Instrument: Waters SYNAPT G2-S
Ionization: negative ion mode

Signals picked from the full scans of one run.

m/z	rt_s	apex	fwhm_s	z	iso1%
229.912	847	1.4e2	31	-	-
459.830	851	3.9e2	64	-	-
601.822	851	2.4e2	32	-	-
369.860	851	2.3e2	60	-	-
437.850	851	2.1e2	24	-	-
452.916	855	2.6e2	32	-	-
477.839	855	1.6e2	20	-	-
289.937	855	1.3e2	39	-	-
313.845	855	1.1e2	23	-	-
359.871	858	3.4e2	51	-	-
349.852	858	2.5e2	24	-	-
497.819	858	1.6e2	36	-	-
234.871	863	2.2e2	20	-	-
460.833	863	9.7e1	23	-	-
245.862	866	3.6e2	44	-	-
153.919	866	1.2e2	39	-	-
145.062	866	1.1e2	36	-	-
237.868	879	1.9e2	23	-	-
187.881	879	1.6e2	23	-	-
164.927	891	3.2e2	28	-	-
